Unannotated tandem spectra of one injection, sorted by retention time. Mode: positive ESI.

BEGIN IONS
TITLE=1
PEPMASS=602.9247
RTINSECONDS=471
79.0715 15
81.0775 14
87.0496 22
99.0880 29
103.0439 51
108.0922 20
115.0811 23
117.0953 100
131.0745 12
157.1268 34
161.0870 23
165.0945 64
175.1368 67
176.1407 10
186.1291 19
233.1776 24
255.1627 12
375.2040 34
389.2530 23
429.2822 12
433.2440 28
434.2549 14
447.2980 16
491.2854 31
549.3282 25
550.3363 11
576.3852 30
576.8950 24
END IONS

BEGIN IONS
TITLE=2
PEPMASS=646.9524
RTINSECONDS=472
87.0480 19
99.0845 57
103.0430 30
108.0907 21
117.0954 100
131.0754 71
157.1239 31
165.0935 28
175.1382 69
233.1780 47
313.1993 22
331.2142 19
335.2572 27
389.2546 18
405.2103 34
463.2504 23
471.3808 97
472.3799 31
521.3041 23
579.3373 18
637.3894 27
643.4258 36
644.4434 27
END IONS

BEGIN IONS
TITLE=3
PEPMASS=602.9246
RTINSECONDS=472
87.0489 28
99.0869 21
103.0432 44
107.0941 11
115.0792 18
117.0972 100
118.0984 12
137.1104 11
157.1057 17
157.1265 34
161.0839 25
165.0949 76
175.1367 67
233.1746 20
255.1559 16
313.2119 11
331.2105 13
371.2461 15
375.2018 46
389.2586 25
429.2865 12
433.2410 33
447.2890 16
491.2833 18
549.3271 24
599.4020 13
600.4067 12
601.3993 12
END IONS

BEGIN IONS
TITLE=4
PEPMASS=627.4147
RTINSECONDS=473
87.0496 40
99.0838 42
103.0450 79
117.0956 100
123.1235 38
131.0761 88
147.0676 29
175.1394 51
215.1475 25
233.1808 51
261.2283 47
279.2335 52
313.2064 45
331.2106 32
361.1846 34
389.2643 38
419.2265 40
420.2261 28
477.2635 30
535.3149 44
591.8845 27
593.3729 26
598.9020 25
625.3464 32
END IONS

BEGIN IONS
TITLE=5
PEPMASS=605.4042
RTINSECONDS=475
103.0439 30
117.0962 39
131.0747 63
157.1074 34
163.1150 27
165.0943 100
175.1389 41
279.2318 27
375.1942 27
433.2445 43
549.3185 48
576.3762 38
603.3867 31
END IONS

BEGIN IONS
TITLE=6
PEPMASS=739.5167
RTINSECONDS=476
86.1014 83
99.0856 6
116.0754 51
117.0965 16
120.0855 61
121.0884 5
175.1379 10
233.1710 30
234.1730 5
261.1631 17
263.1424 100
264.1454 16
331.2132 3
336.2915 7
346.2775 21
347.2816 5
364.2862 20
365.2899 5
431.3639 3
459.3598 98
460.3629 38
477.3712 16
478.3728 7
505.3404 4
624.4384 7
625.4390 5
737.4835 28
737.9923 23
END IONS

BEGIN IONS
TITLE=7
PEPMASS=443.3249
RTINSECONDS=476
95.0911 5
107.0904 3
109.1048 4
121.1053 2
123.0863 3
123.1229 4
135.0840 2
135.1200 3
147.1223 2
149.1004 4
151.0798 100
152.0830 9
161.1405 2
163.0778 2
163.1172 2
165.0962 9
177.0946 7
177.1309 2
189.0943 4
189.1325 2
190.0916 2
191.1109 38
192.1149 4
203.1066 2
205.1259 17
206.1291 4
217.1279 2
237.1890 2
END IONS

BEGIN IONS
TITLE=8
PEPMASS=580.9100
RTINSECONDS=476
87.0475 25
99.0871 46
115.0786 25
116.0802 20
117.0600 50
117.0953 93
157.1111 19
157.1277 25
175.1142 25
175.1385 100
233.1835 28
313.1647 34
313.2037 32
331.1863 44
371.2432 26
389.2192 60
390.2216 28
447.2527 71
505.3041 55
554.3721 63
554.8719 21
563.3449 72
END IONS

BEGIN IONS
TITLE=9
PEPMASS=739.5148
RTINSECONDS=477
86.1023 62
87.0501 7
108.0915 8
115.0784 8
116.0753 32
117.0963 20
120.0855 60
133.0898 5
157.1280 8
175.1367 21
186.1296 7
233.1686 25
261.1646 16
263.1420 81
264.1459 12
331.2126 5
346.2756 19
347.2755 5
364.2883 13
459.3615 82
460.3651 24
477.3721 12
478.3755 6
624.4391 10
711.4122 5
736.4728 6
737.4880 100
737.9878 80
END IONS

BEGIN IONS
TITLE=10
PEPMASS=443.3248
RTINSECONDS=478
93.0749 4
95.0922 12
105.0758 4
107.0913 4
109.1073 7
149.1019 6
151.0802 100
152.0841 16
161.1398 6
165.0965 21
176.0874 5
177.0950 13
189.0945 4
190.0904 11
191.1097 37
203.1078 5
205.1270 31
206.1237 5
237.1891 5
440.2910 4
441.2959 7
441.3435 4
END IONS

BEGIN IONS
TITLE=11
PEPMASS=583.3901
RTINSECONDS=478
117.0597 74
117.0977 93
157.1268 55
175.1360 100
313.1628 51
313.2017 55
331.2095 61
389.2176 52
389.2507 76
447.2617 86
505.2987 90
554.3629 82
554.8801 96
555.3734 51
563.3365 67
581.3729 46
END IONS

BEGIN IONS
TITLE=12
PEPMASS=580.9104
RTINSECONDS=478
99.0826 39
117.0568 51
117.0989 94
131.0782 33
175.1373 100
313.2021 49
331.1812 43
389.2241 35
447.2592 72
447.2928 55
505.2910 44
554.3795 100
554.8870 68
563.3494 41
577.3950 44
END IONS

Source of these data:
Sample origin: Mus musculus
Mass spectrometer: impact
Sample: infection phase: post; health: healthy; time: day 7 post-infection; extract: 50% methanol; method: LC-MS C18 positive ESI, maXis Impact; treatment: uninfected control; material: feces; latitude and longitude as deposited: 32.84 N, 117.26 W
Keywords: Chagas, fecal, Trypanosoma cruzi
MassIVE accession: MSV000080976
